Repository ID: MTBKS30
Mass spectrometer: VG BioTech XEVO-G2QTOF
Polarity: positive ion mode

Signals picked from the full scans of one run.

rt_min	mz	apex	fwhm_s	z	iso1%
9.62	149.930	2.0e2	5	-	-
9.62	281.252	1.9e2	3	-	-
9.62	354.409	5.9e2	6	-	-
9.62	148.059	1.9e2	4	-	-
9.62	94.045	1.6e2	3	-	-
9.62	195.991	1.6e2	4	-	-
9.63	141.986	1.8e2	3	-	-
9.63	147.929	1.4e2	6	-	-
9.63	158.956	1.3e2	1	-	-
9.63	90.507	4.3e2	7	-	-
9.63	188.957	1.7e2	6	-	-
9.64	465.258	2.3e2	2	-	-
9.64	284.911	1.7e2	4	-	-
9.64	255.237	2.9e2	1	-	-
9.64	182.960	1.5e2	5	-	-
9.65	223.989	2.4e2	4	-	-
9.65	251.141	1.6e2	2	-	-
9.65	131.530	1.3e2	4	-	-
9.65	163.039	3.0e2	2	-	-
9.66	110.020	1.6e2	5	-	-
9.66	174.956	1.3e2	1	-	-
9.67	186.981	3.9e2	13	-	-
9.67	312.266	3.8e2	1	-	-
9.67	279.234	1.8e2	3	-	-
9.67	148.062	1.7e2	3	-	-
9.68	128.106	1.5e2	4	-	-
9.68	141.982	3.7e2	4	-	-
9.68	142.991	1.6e2	1	-	-
9.68	101.071	1.4e2	3	-	-
9.69	354.406	5.0e2	2	-	-
9.69	224.158	2.6e2	3	-	-
9.69	195.995	1.7e2	2	-	-
9.69	283.262	1.6e2	3	-	-
9.70	224.167	3.2e2	2	-	-
9.70	465.260	2.7e2	2	-	-
9.70	130.050	2.6e2	2	-	-
9.70	188.955	2.0e2	1	-	-
9.70	102.033	1.3e2	1	-	-
9.71	312.259	2.3e2	1	-	-
9.71	255.232	3.1e2	6	-	-
9.71	163.043	2.4e2	1	-	-
9.71	112.522	1.7e2	2	-	-
9.71	147.932	1.7e2	2	-	-
9.72	156.990	2.3e2	3	-	-
9.72	90.510	1.9e2	2	-	-
9.72	465.269	1.8e2	3	-	-
9.72	99.512	1.4e2	2	-	-
9.72	279.095	1.3e2	3	-	-
9.72	381.080	1.4e2	2	-	-
9.72	149.930	2.4e2	1	-	-
9.73	290.612	2.8e2	5	-	-
9.73	113.019	2.1e2	3	-	-
9.73	113.015	3.5e2	6	-	-
9.73	279.236	1.9e2	3	-	-
9.73	313.270	1.4e2	2	-	-
9.74	447.250	1.5e2	2	-	-
9.74	160.982	1.4e2	1	-	-
9.74	90.505	5.3e2	7	-	-
9.75	186.978	3.9e2	3	-	-
9.75	91.504	2.6e2	3	-	-
9.76	284.914	1.6e2	3	-	-
9.76	153.126	1.7e2	4	-	-
9.76	227.200	1.6e2	4	-	-
9.78	147.933	1.6e2	3	-	-
9.79	188.954	1.4e2	3	-	-
9.80	223.988	2.1e2	6	-	-
9.80	158.958	1.5e2	2	-	-
9.80	149.932	1.5e2	3	-	-
9.80	142.122	5.2e2	7	-	-
9.80	156.993	1.8e2	5	-	-
9.80	143.958	1.4e2	1	-	-
9.80	147.929	1.7e2	1	-	-
9.81	140.996	1.6e2	1	-	-
9.81	113.020	2.4e2	2	-	-
9.81	312.256	1.8e2	1	-	-
9.81	171.149	1.4e2	2	-	-
9.82	454.295	3.4e2	4	-	-
9.82	163.038	2.2e2	2	-	-
9.82	354.406	1.8e2	2	-	-
9.82	224.163	3.9e2	2	-	-
9.83	158.002	1.5e2	2	-	-
9.83	85.076	1.3e2	3	-	-
9.84	176.093	1.6e2	4	-	-
9.84	186.981	2.4e2	3	-	-
9.84	91.507	1.7e2	2	-	-
9.84	295.224	1.5e2	3	-	-
9.85	90.508	4.2e2	1	-	-
9.85	190.954	1.3e2	4	-	-
9.85	186.977	3.2e2	3	-	-
9.85	130.052	1.4e2	2	-	-
9.85	279.230	2.2e2	3	-	-
9.86	94.045	2.0e2	3	-	-
9.87	112.518	3.9e2	6	-	-
9.87	163.037	2.4e2	4	-	-
9.87	90.507	4.7e2	2	-	-
9.87	153.129	1.9e2	3	-	-
9.87	113.019	1.8e2	3	-	-
9.87	188.961	1.7e2	2	-	-
9.89	224.171	2.7e2	1	-	-
9.89	149.930	1.4e2	1	-	-
9.89	110.018	1.3e2	3	-	-
9.89	140.993	2.0e2	6	-	-
9.89	102.125	1.4e2	2	-	-
9.90	186.981	4.6e2	3	-	-
9.90	255.231	3.3e2	4	-	-
9.90	281.239	1.6e2	2	-	-
9.90	141.983	3.1e2	4	-	-
9.90	224.160	3.1e2	3	-	-
9.90	311.254	2.6e2	3	-	-
9.91	224.164	4.5e2	4	-	-
9.91	131.535	3.0e2	1	-	-
9.91	522.355	2.3e2	4	-	-
9.91	91.507	1.5e2	2	-	-
9.91	169.086	1.7e2	11	-	-
9.91	200.127	1.4e2	1	-	-
9.92	130.049	2.6e2	4	-	-
9.93	156.992	1.9e2	6	-	-
9.93	223.986	2.1e2	4	-	-
9.93	283.262	2.0e2	4	-	-
9.93	381.080	1.7e2	4	-	-
9.96	284.907	2.1e2	3	-	-
9.96	311.263	1.8e2	2	-	-
9.96	224.168	2.3e2	4	-	-
9.96	297.241	2.2e2	2	-	-
9.96	128.104	1.4e2	3	-	-
9.96	113.099	1.4e2	4	-	-
9.97	112.518	3.8e2	2	-	-
9.97	255.235	2.7e2	3	-	-
9.97	188.954	1.6e2	5	-	-
9.97	311.257	1.4e2	4	-	-
9.97	91.502	2.6e2	1	-	-
9.97	110.019	1.7e2	7	-	-
9.98	186.979	3.2e2	3	-	-
9.98	195.993	1.3e2	1	-	-
9.98	131.530	1.3e2	2	-	-
9.98	281.251	3.1e2	2	-	-
9.98	255.228	3.1e2	3	-	-
9.98	156.988	2.0e2	3	-	-
9.99	141.979	2.7e2	2	-	-
9.99	149.928	1.6e2	1	-	-
9.99	284.906	1.6e2	1	-	-
9.99	223.995	1.6e2	1	-	-
10.00	158.961	1.9e2	13	-	-
10.00	355.100	1.4e2	1	-	-
10.00	128.103	1.4e2	1	-	-
10.01	142.127	2.6e2	2	-	-
10.01	140.993	2.4e2	2	-	-
10.01	131.533	2.1e2	3	-	-
10.01	148.061	1.9e2	2	-	-
10.01	147.932	1.6e2	2	-	-
10.01	283.257	1.3e2	1	-	-
10.01	182.959	1.3e2	7	-	-
10.02	223.990	2.3e2	3	-	-
10.02	381.087	1.6e2	4	-	-
10.03	90.506	4.5e2	7	-	-
10.03	186.981	4.9e2	3	-	-
10.03	178.989	2.0e2	3	-	-
10.04	171.147	1.5e2	1	-	-
10.04	106.088	1.4e2	1	-	-
10.04	255.229	1.4e2	2	-	-
10.04	186.985	3.0e2	3	-	-
10.05	169.082	1.6e2	1	-	-
10.05	153.129	1.4e2	1	-	-
10.05	151.035	1.4e2	2	-	-
10.05	113.016	3.9e2	6	-	-
10.05	283.262	3.0e2	2	-	-
10.05	284.914	2.5e2	2	-	-
10.05	176.093	1.8e2	3	-	-
10.05	110.021	1.5e2	2	-	-
10.05	190.961	1.3e2	2	-	-
10.05	140.996	3.6e2	1	-	-
10.05	156.991	2.7e2	4	-	-
10.06	90.509	3.5e2	5	-	-
10.06	91.506	2.4e2	2	-	-
10.06	101.070	2.0e2	1	-	-
10.06	94.045	1.5e2	1	-	-
10.06	114.016	1.4e2	6	-	-
10.06	279.160	2.9e2	2	-	-
10.06	255.235	1.8e2	3	-	-
10.07	223.986	3.7e2	5	-	-
10.07	132.529	1.7e2	3	-	-
10.08	148.059	3.3e2	2	-	-
10.08	131.533	2.4e2	1	-	-
10.08	190.957	1.8e2	4	-	-
10.09	279.234	1.6e2	2	-	-
10.09	317.118	1.6e2	5	-	-
10.09	188.982	1.3e2	3	-	-
10.09	186.979	3.0e2	3	-	-
10.09	128.106	1.6e2	9	-	-
10.09	256.916	1.5e2	4	-	-
10.10	91.502	3.0e2	4	-	-
10.10	128.109	1.3e2	3	-	-
10.10	279.162	2.6e2	4	-	-
10.10	281.243	2.1e2	4	-	-
10.10	465.258	1.4e2	3	-	-
10.13	158.962	1.8e2	3	-	-
10.13	381.080	1.5e2	4	-	-
10.13	174.956	1.3e2	3	-	-
10.13	149.929	2.0e2	3	-	-
10.13	178.992	1.9e2	3	-	-
